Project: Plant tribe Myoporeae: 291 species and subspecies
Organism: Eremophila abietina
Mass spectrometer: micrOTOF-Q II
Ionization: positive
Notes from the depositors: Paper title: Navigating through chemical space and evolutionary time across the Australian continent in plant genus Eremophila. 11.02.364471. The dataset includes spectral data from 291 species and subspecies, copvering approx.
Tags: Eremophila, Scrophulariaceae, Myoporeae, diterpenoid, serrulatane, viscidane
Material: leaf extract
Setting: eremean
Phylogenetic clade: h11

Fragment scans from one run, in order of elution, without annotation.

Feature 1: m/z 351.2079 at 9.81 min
81.0695;356 93.0694;451 95.0856;302 107.0860;412 109.1001;233
119.0832;357 121.0644;999 127.1119;449 135.0805;281 137.0957;305
145.1024;230 149.1313;226 155.1057;301 159.1140;381 161.1309;300
163.0766;317 177.1292;282 263.2006;232

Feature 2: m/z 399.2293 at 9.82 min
81.0705;320 93.0688;455 95.0854;255 107.0844;999 119.0846;247
123.1177;428 133.1008;450 135.1145;296 145.1022;333 147.1163;326
148.1233;323 173.1359;279 241.1932;280 269.1907;373 287.1985;332
297.1824;284 315.1919;448 347.2260;243

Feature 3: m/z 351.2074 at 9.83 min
93.0707;318 95.0851;192 107.0850;342 109.1013;204 119.0846;200
121.0637;999 121.0986;207 127.1117;453 133.1012;208 135.0798;332
137.0944;235 147.1147;230 155.1069;252 161.1342;204 163.0757;248
177.1260;307 263.1985;250 287.1978;200

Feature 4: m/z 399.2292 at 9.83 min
81.0708;310 93.0686;413 95.0846;350 105.0688;234 107.0844;999
119.0856;233 123.1172;321 133.0991;432 135.1157;362 145.1000;338
147.1162;444 173.1307;328 269.1882;327 287.2021;440 297.1853;336
315.1918;302 329.2124;231 347.2240;378

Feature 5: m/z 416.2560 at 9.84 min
81.0695;308 93.0696;279 99.0805;204 107.0855;999 123.0809;200
123.1152;294 133.0989;228 147.1165;380 173.1361;230 251.1796;279
269.1950;383 287.2020;624 297.1815;220 301.2121;225 315.1917;599
329.2121;326 347.2231;561 348.2186;257

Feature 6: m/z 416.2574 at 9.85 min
93.0704;270 107.0865;690 109.1003;258 111.0793;246 121.0987;326
123.1158;344 133.1014;273 135.1145;453 147.1156;289 151.0724;369
173.1289;250 269.1855;390 287.1984;940 297.1849;394 315.1948;816
329.2126;432 333.2010;317 347.2260;999

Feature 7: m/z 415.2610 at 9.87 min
107.0844;878 121.1010;220 123.0826;210 123.1145;212 135.1175;259
147.1172;222 151.0758;405 159.1138;249 179.0700;274 241.1923;230
269.1889;620 287.1989;999 288.1992;233 297.1845;405 315.1937;920
329.2133;245 333.2082;375 347.2211;779

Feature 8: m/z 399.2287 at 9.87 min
81.0695;552 93.0694;600 107.0841;999 123.1167;698 131.0835;331
133.1014;419 135.1124;467 145.1027;408 147.1154;495 159.1171;316
173.1294;322 241.1921;296 251.1798;290 269.1952;340 287.2009;600
297.1886;442 315.1891;397 347.2168;337

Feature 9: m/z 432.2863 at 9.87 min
107.0856;209 123.0782;93 151.0742;136 269.1930;176 287.1984;403
288.2105;120 297.1845;315 301.2242;121 305.2072;95 315.1945;999
316.2035;228 319.2238;174 333.2054;707 334.2128;144 347.2211;949
348.2226;249 365.2304;224 379.2462;221

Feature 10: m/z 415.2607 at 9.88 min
107.0857;458 121.1012;192 151.0762;312 163.1455;219 173.1303;215
179.0713;225 241.1945;210 251.1806;208 269.1918;405 287.1989;999
288.2056;186 297.1868;466 305.2122;171 315.1940;759 316.2003;189
329.2088;194 333.2018;546 347.2216;331

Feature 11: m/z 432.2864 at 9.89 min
107.0858;212 151.0759;149 251.1768;117 269.1904;289 287.1992;713
288.2032;148 297.1860;317 305.2188;160 315.1961;999 316.1956;284
319.2276;252 329.2105;156 333.2061;752 334.2081;222 347.2219;979
348.2267;249 365.2343;415 379.2433;142

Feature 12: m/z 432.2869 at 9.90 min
107.0849;282 151.0734;138 179.0714;154 269.1884;218 287.1989;528
288.2019;143 297.1850;226 305.2084;100 315.1948;999 316.1976;228
319.2257;115 329.2101;107 333.2054;632 334.2072;142 347.2213;741
348.2236;212 365.2320;255 379.2461;117

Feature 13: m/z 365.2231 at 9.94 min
81.0698;670 93.0698;799 95.0865;474 99.0800;657 107.0851;999
109.1001;426 111.0798;391 119.0851;334 121.0999;570 145.0992;539
147.1153;520 173.1296;712 241.1895;331 269.1906;603 287.1990;577
297.1885;372 315.1919;770 333.2019;467

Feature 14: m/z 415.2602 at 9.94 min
95.0862;158 107.0851;550 121.1010;169 123.0793;200 145.0996;181
151.0750;446 179.0705;287 241.1937;205 251.1789;233 269.1879;465
287.2000;999 288.2030;256 297.1835;380 315.1939;878 316.2007;270
319.2256;170 333.2060;509 347.2222;496

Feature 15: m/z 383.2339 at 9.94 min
81.0687;536 93.0705;665 95.0850;582 99.0808;769 107.0846;516
119.0841;360 121.0992;362 133.1009;433 145.1005;318 171.1149;355
173.1306;399 241.1957;500 251.1809;326 269.1894;738 287.1998;999
297.1829;619 315.1952;883 333.2011;475

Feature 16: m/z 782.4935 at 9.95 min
333.2049;29 365.2317;614 366.2334;124 367.2436;17 383.2410;999
384.2451;228 385.2571;24 400.2691;293 401.2698;72

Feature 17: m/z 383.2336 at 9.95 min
81.0689;674 93.0688;825 95.0849;656 99.0803;803 107.0851;662
109.1016;432 111.0787;430 133.1006;413 145.1015;343 159.1172;471
173.1319;563 241.1955;500 251.1812;388 269.1895;792 287.1997;957
297.1840;849 315.1944;999 333.2059;790

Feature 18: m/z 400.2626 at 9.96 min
93.0732;206 95.0851;245 99.0800;233 107.0853;277 133.1018;162
135.1156;172 241.1928;275 251.1772;186 269.1871;443 287.1998;552
297.1834;438 315.1942;829 316.1981;314 319.2260;197 333.2038;999
334.2073;177 347.2216;283 365.2314;226

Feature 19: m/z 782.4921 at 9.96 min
333.2036;26 347.2186;12 365.2316;574 366.2336;134 367.2355;14
383.2420;999 384.2456;217 385.2455;29 400.2689;324 401.2681;67
402.2661;13

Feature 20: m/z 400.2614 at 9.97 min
99.0809;326 107.0833;286 133.1008;140 173.1306;144 251.1795;146
269.1884;506 271.1997;141 287.1974;514 288.2048;153 297.1859;460
298.1889;170 315.1971;953 316.1971;202 319.2337;164 333.2028;999
334.2060;273 347.2184;288 365.2292;162

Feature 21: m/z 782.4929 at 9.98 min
333.2043;30 365.2312;672 366.2361;150 367.2389;21 383.2420;999
383.3956;12 384.2448;229 385.2486;34 400.2677;302 401.2718;78
402.2771;10

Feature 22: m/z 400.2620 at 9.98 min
93.0702;111 99.0808;251 107.0845;120 123.1161;169 173.1325;121
241.1949;121 251.1757;110 269.1887;313 287.2003;368 288.2031;147
297.1857;354 315.1940;707 316.1997;234 319.2257;130 333.2054;999
334.2060;196 347.2216;167 365.2273;137

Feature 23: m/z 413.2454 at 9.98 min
95.0843;147 97.1007;204 107.0852;596 119.0864;149 121.0996;170
123.1165;192 125.0952;999 126.0956;141 143.1069;503 151.0749;222
151.1068;136 179.0684;135 221.1101;136 269.1928;180 287.1994;308
297.1840;179 315.1907;308 333.2046;229

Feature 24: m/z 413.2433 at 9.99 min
81.0709;74 97.1004;142 107.0855;385 121.1000;92 123.1155;176
125.0949;999 126.0984;74 143.1068;528 151.0737;134 151.1112;90
169.1215;87 207.0985;80 269.1934;80 287.1946;138 313.1842;80
315.1943;138 333.2023;108 347.2178;78

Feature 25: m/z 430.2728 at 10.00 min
81.0694;108 97.1000;162 107.0842;346 123.1147;92 125.0958;837
143.1053;999 169.1213;118 179.1047;70 207.1153;78 285.1837;81
285.2133;77 287.1986;104 297.1832;74 303.1866;118 313.1802;97
315.2238;70 331.1891;108 333.2019;73

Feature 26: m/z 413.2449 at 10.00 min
81.0695;143 97.1013;210 107.0846;488 119.0845;87 123.1164;228
125.0956;999 126.0982;67 143.1066;627 144.1091;68 151.1089;63
169.1225;70 179.1041;62 207.0979;89 245.1473;57 285.1861;111
287.1945;65 313.1825;85 331.1905;65

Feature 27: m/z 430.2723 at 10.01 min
81.0694;69 97.1023;143 107.0850;285 119.0858;57 123.1170;124
125.0962;849 126.0980;71 143.1056;999 144.1127;103 151.1093;58
169.1209;146 207.0992;54 235.1024;59 273.1520;61 303.1896;53
313.1738;76 331.1858;76 332.1906;50

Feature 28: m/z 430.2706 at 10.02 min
97.1017;269 107.0869;236 123.1159;184 125.0959;979 126.0977;124
143.1070;999 144.1106;83 151.1131;78 169.1219;254 207.0968;174
287.1967;79 291.1590;89 303.1947;77 313.1828;79 315.1986;91
331.1881;93 345.2099;88 363.2133;95

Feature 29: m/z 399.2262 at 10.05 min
81.0700;238 93.0694;302 95.0833;310 99.0813;278 107.0856;462
119.0853;217 133.1006;208 147.1135;247 149.0957;213 217.1185;219
269.1880;486 287.1987;817 297.1845;410 315.1942;889 316.1990;229
329.2051;217 333.2121;513 347.2234;999

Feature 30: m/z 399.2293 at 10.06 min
81.0690;215 93.0694;229 95.0862;174 107.0851;261 109.1004;137
135.1155;172 173.1311;253 241.1953;144 269.1885;329 287.1991;467
297.1864;277 301.2122;155 315.1927;755 316.1938;148 329.2068;246
333.2036;219 347.2216;999 348.2267;144

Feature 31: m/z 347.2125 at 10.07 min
81.0698;464 93.0710;482 95.0853;590 107.0865;645 109.0992;362
121.1008;340 133.0996;525 135.1156;766 145.1036;370 151.0752;999
159.1134;399 161.0976;346 173.1341;799 185.1315;372 191.1051;426
251.1801;367 269.1881;554 287.2012;809

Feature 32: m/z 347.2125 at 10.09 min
81.0704;493 93.0709;612 95.0860;658 105.0709;430 107.0856;859
121.0998;573 131.0861;425 133.1006;582 135.1156;590 145.0995;507
147.1164;436 151.0752;686 159.1155;541 173.1333;999 241.1965;452
269.1900;610 287.1972;977 297.1859;444

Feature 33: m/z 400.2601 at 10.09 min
81.0702;97 93.0701;156 95.0853;96 107.0850;253 133.1008;100
135.1157;161 173.1319;138 241.1939;159 269.1874;260 287.1992;438
288.1974;113 297.1863;274 301.2111;113 315.1938;542 316.1998;104
329.2084;288 347.2208;999 348.2259;210

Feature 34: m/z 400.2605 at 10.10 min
81.0704;88 93.0701;90 99.0813;108 107.0849;214 135.1161;152
173.1307;121 241.1953;103 251.1754;92 269.1904;207 287.1998;377
288.2014;89 297.1857;169 301.2140;104 315.1952;476 316.1976;131
329.2121;232 347.2197;999 348.2225;244

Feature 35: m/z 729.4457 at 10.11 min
107.0843;11 135.1183;23 195.0951;19 269.1834;24 273.1440;12
287.1987;38 297.1899;19 301.2130;41 315.1956;81 316.2006;23
319.2344;11 329.2098;201 330.2152;36 347.2214;999 348.2249;235
349.2283;28 365.2310;294 366.2410;70

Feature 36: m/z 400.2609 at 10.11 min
81.0691;108 99.0805;81 107.0860;151 133.1017;65 135.1165;142
173.1339;98 241.1944;130 251.1790;83 269.1889;184 287.2012;306
297.1855;231 301.2143;77 315.1947;463 316.1981;134 329.2080;197
330.2093;67 347.2222;999 348.2253;215

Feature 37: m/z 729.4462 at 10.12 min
135.1147;22 195.0998;16 241.1932;13 251.1785;14 269.1938;14
273.1524;14 287.1965;37 297.1862;17 301.2159;28 315.1978;60
316.2001;20 329.2095;173 330.2172;55 347.2209;999 348.2249;217
349.2254;21 365.2334;260 366.2372;68

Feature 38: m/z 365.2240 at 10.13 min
81.0698;719 93.0700;680 95.0861;352 99.0798;579 107.0854;967
121.1013;333 133.1012;354 135.1169;426 145.1000;415 147.1155;392
159.1152;332 173.1314;732 241.1947;409 251.1785;324 269.1885;591
287.1995;999 297.1848;473 315.1945;544

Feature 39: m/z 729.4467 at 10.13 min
135.1160;30 195.0997;19 241.1921;18 269.1899;44 287.2005;53
297.1817;31 301.2149;44 311.2010;24 315.1944;90 316.1892;21
329.2104;175 330.2197;36 347.2216;999 348.2235;220 349.2215;29
365.2336;252 366.2366;70 367.2369;17

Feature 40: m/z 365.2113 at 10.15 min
81.0694;716 93.0697;790 95.0863;367 99.0803;415 107.0855;999
121.1014;317 133.1003;368 135.1167;499 145.1013;471 147.1144;393
159.1161;351 173.1307;721 241.1922;440 269.1899;658 287.2006;983
297.1842;475 315.1968;611 347.2209;400

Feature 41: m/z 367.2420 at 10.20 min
81.0706;245 93.0691;385 95.0846;174 107.0854;999 109.1013;240
121.0986;246 123.1154;552 131.0856;191 133.1025;309 145.0970;207
151.1109;282 159.1140;180 169.1247;294 173.1330;246 185.1326;203
241.1949;176 269.2162;175 287.2057;245

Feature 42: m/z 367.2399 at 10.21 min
81.0694;289 93.0702;358 107.0849;999 108.0884;209 109.0989;263
119.0857;215 121.1002;291 123.1167;855 124.1177;243 133.1005;256
135.1149;203 147.1152;243 149.0942;203 151.1111;390 169.1202;335
171.1127;197 205.1143;201 287.1998;188

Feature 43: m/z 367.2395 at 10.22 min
81.0725;166 93.0701;265 95.0853;143 99.0796;140 107.0851;955
108.0885;127 109.0993;218 119.0845;244 121.1012;228 123.1147;999
131.0873;190 133.1010;190 147.1131;191 151.1100;452 159.1220;147
169.1211;271 173.1322;191 287.1927;144

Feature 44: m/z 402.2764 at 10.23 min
107.0861;332 109.1008;147 123.1163;765 133.1019;189 147.1167;146
151.1104;373 169.1219;999 170.1249;169 231.1756;118 269.1876;125
271.2045;151 299.2018;137 317.2109;285 318.2096;139 331.2286;228
347.2237;182 348.2211;132 349.2387;146

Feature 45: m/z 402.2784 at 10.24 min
93.0695;95 107.0867;398 109.1010;89 121.1026;100 123.1167;595
151.1143;286 169.1220;999 170.1272;85 271.2046;102 289.2120;81
299.1968;157 315.1873;82 317.2147;208 318.2113;83 331.2328;145
347.2168;123 348.2291;165 349.2368;111

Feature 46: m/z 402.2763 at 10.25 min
107.0838;371 109.0991;124 121.1024;108 123.1171;812 124.1192;145
151.1104;287 169.1219;999 170.1247;177 271.2007;105 287.1951;128
289.2132;149 299.2045;131 315.2003;105 317.2146;357 319.2376;102
331.2249;208 347.2141;157 349.2392;314

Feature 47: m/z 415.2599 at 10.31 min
81.0684;223 107.0847;672 121.1023;297 123.0815;459 141.0943;235
151.0763;424 173.1320;338 179.0714;316 209.1173;254 241.1924;208
269.1925;387 287.1968;999 297.1837;411 305.2196;221 315.1971;778
316.1934;259 333.2016;644 347.2169;285

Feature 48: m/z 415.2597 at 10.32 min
107.0845;576 123.0810;239 141.0894;192 147.1156;187 151.0749;391
163.1446;230 173.1319;205 179.0693;289 241.1921;186 251.1760;179
269.1866;438 287.2009;999 288.2017;229 297.1826;386 305.2136;235
315.1947;680 333.2025;498 347.2225;297

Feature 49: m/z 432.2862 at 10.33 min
107.0857;242 141.0913;130 163.1468;130 269.1906;139 287.1965;495
288.1989;168 297.1813;285 305.2106;170 315.1942;999 316.1983;231
319.2283;143 329.2092;169 333.2075;649 334.2104;160 347.2195;671
348.2245;256 365.2350;335 366.2303;150

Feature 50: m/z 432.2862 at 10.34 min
107.0856;311 151.0766;128 237.1104;127 251.1824;120 269.1883;241
287.1988;517 288.2044;150 297.1870;300 315.1955;999 316.1952;259
319.2259;195 329.2102;202 333.2057;764 334.2053;235 347.2208;819
348.2239;210 365.2343;384 366.2349;128

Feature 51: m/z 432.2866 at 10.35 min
107.0848;235 151.0755;163 251.1748;99 269.1897;214 287.1990;414
297.1820;165 301.2127;114 305.2101;113 315.1956;999 316.1990;186
319.2297;101 329.2081;151 333.2075;698 334.2118;190 347.2209;831
348.2246;254 365.2269;321 379.2406;112

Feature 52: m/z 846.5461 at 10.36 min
333.2219;24 365.2245;51 366.2553;24 397.2532;142 398.2578;90
413.2611;20 415.2689;999 416.2709;249 417.2871;37 417.3797;26
432.2922;296 433.2995;55 574.4781;24

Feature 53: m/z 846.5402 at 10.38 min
275.1264;29 317.1992;27 347.2224;60 365.2418;34 397.2701;127
398.2550;51 415.2679;999 415.4324;39 416.2711;252 417.2896;29
432.2931;305 433.3032;93 434.2897;41

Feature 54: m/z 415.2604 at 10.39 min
107.0846;537 121.0997;203 123.0797;220 135.1188;200 151.0756;514
163.1478;253 173.1303;214 179.0690;354 241.2004;223 251.1838;201
269.1873;293 287.2023;999 288.2017;239 297.1874;401 315.1956;874
316.1959;191 333.2057;505 347.2190;362

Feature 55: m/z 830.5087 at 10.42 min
325.1276;34 347.2225;44 349.2133;37 365.2361;97 365.2758;86
382.2664;33 397.2569;86 399.2414;648 400.2337;60 400.3035;54
414.2556;42 415.2701;999 416.2682;353 417.2674;77 430.3096;33
432.2993;208 433.3029;80

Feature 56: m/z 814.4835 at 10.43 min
305.2012;21 349.1926;19 365.2321;119 366.2320;68 398.2228;22
399.2370;999 400.2422;228 401.2473;21 402.2218;25 414.2534;18
415.2615;34 416.2646;223 417.2779;40 489.1680;21 495.4792;18
726.2935;17

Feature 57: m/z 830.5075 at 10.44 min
365.2278;92 397.2513;125 398.2622;50 399.2368;699 400.2357;239
400.3107;76 401.2921;81 401.3950;51 415.2690;999 415.4232;55
416.2659;435 416.3799;58 417.2664;114 432.2953;391 433.2967;215
434.2979;58

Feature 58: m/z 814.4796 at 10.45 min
279.1638;11 333.2456;11 365.2320;147 366.2251;36 397.4543;12
399.2377;999 399.4153;15 400.2380;267 400.3720;12 401.2495;37
416.2622;259 416.3983;23 417.2781;50 719.1783;11 727.8429;14

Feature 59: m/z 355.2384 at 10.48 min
81.0685;638 93.0689;626 95.0853;999 107.0850;948 109.1019;635
119.0863;692 121.1013;644 123.1156;490 133.1006;489 135.1151;694
147.1149;625 149.1308;482 159.1154;510 161.1299;484 175.1486;793
199.1507;479 255.2092;728 301.2158;528

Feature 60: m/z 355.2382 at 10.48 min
81.0697;443 93.0700;657 95.0847;824 105.0689;317 107.0852;999
109.1009;549 119.0845;601 121.1012;655 123.1172;364 133.0998;561
135.1139;587 147.1162;558 149.1313;596 161.1320;382 175.1459;783
199.1491;315 255.2084;600 301.2152;589

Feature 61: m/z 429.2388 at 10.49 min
107.0857;568 109.1011;82 123.1161;999 124.1209;170 151.1098;310
169.1219;651 179.0689;132 197.0788;101 243.1383;78 265.1599;79
283.1708;195 287.1700;72 301.1774;195 302.1827;86 311.1590;126
329.1708;145 333.2050;128 347.1947;74

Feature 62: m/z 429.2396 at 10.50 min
93.0709;52 107.0856;513 109.0992;87 123.1161;999 124.1180;71
133.0987;70 151.1112;300 169.1216;449 170.1236;68 179.0703;92
265.1594;68 283.1700;164 284.1681;51 301.1790;122 311.1677;62
329.1755;126 333.2043;102 347.1870;77

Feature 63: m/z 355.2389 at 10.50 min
81.0692;604 93.0696;536 95.0857;999 105.0701;390 107.0854;982
109.1011;940 111.0806;429 119.0855;575 121.1022;520 123.1165;622
133.1001;498 135.1159;658 147.1156;592 149.1310;522 161.1306;574
175.1478;785 255.2082;728 301.2148;691

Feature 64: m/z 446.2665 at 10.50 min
107.0856;253 123.1162;748 151.1110;228 169.1209;999 170.1277;75
197.0798;50 211.0919;63 265.1597;49 283.1667;139 293.1779;51
301.1786;100 311.1645;79 319.1897;49 329.1738;208 333.2078;116
347.1803;108 361.1942;122 379.2124;125

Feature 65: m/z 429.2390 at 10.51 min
81.0686;61 107.0859;554 109.1010;87 123.1166;999 124.1186;134
133.1005;93 151.1109;291 169.1221;613 179.0692;80 197.0803;68
265.1573;73 283.1679;150 293.1723;64 301.1800;170 311.1654;93
329.1768;141 333.2060;85 347.1853;108

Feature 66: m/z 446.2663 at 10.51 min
107.0844;306 123.1161;873 124.1182;100 151.1111;254 169.1219;999
170.1265;115 211.0935;66 265.1568;61 283.1683;115 293.1612;70
301.1801;139 311.1640;112 319.1918;74 329.1717;212 333.2069;65
347.1854;143 361.1982;149 379.2083;101

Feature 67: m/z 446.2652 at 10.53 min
107.0853;329 109.0997;56 123.1163;859 124.1187;84 151.1119;278
169.1213;999 170.1250;124 283.1697;132 293.1567;67 301.1800;162
311.1664;131 315.1980;72 319.1914;61 329.1744;221 333.2028;105
347.1859;182 361.2024;147 379.2088;126

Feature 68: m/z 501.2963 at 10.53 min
95.0855;86 107.0872;40 109.1013;53 121.1031;51 123.1150;96
207.1378;63 221.1583;50 251.1633;59 257.2243;100 265.1774;62
285.2195;167 286.2224;58 303.2302;866 304.2379;231 321.2415;742
322.2448;160 339.2526;999 340.2581;237

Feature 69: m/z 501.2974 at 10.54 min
109.0982;91 123.1168;170 187.1439;74 221.1556;64 233.1509;70
247.1648;58 257.2220;75 265.1757;120 267.2110;67 275.2304;62
285.2194;231 291.2322;60 303.2314;962 304.2334;213 321.2418;777
322.2416;234 339.2547;999 340.2535;233

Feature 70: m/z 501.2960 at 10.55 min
95.0833;62 109.0995;62 123.1152;161 149.1334;59 169.1199;54
225.1470;70 233.1522;53 257.2209;91 265.1783;56 267.2084;61
285.2204;134 303.2321;890 304.2359;152 321.2426;704 322.2396;184
339.2513;999 340.2546;313 341.2541;46

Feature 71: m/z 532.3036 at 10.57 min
107.0818;41 123.1128;69 133.1030;109 145.0468;36 151.1099;141
180.0884;35 225.1461;34 244.1448;38 253.1863;44 271.1977;59
289.2198;82 299.2053;311 300.2099;62 317.2076;442 318.2119;146
335.2213;999 336.2229;257 353.2332;127

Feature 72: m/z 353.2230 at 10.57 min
93.0717;177 95.0858;327 105.0704;220 107.0850;462 109.1007;237
119.0864;274 121.1006;357 123.1164;341 133.0995;999 135.1145;186
137.0948;180 145.1011;197 147.1168;263 151.1099;512 161.1308;283
175.1471;316 299.1982;232 317.2078;234

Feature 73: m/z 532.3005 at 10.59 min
133.0994;96 151.1104;129 191.1059;33 211.1477;33 229.1610;44
253.1986;35 271.2054;104 272.2127;45 289.2178;35 299.1971;235
300.2039;38 317.2121;356 318.2112;104 335.2217;999 336.2220;278
337.2296;40 353.2328;139 354.2355;44

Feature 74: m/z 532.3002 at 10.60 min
123.1130;52 133.1021;60 151.1130;174 229.1619;73 253.1885;52
271.2005;76 272.2034;61 289.2193;104 299.1989;253 300.1995;48
308.2307;40 317.2136;475 317.2942;61 318.2173;84 335.2204;999
336.2261;250 353.2234;152 354.2419;40
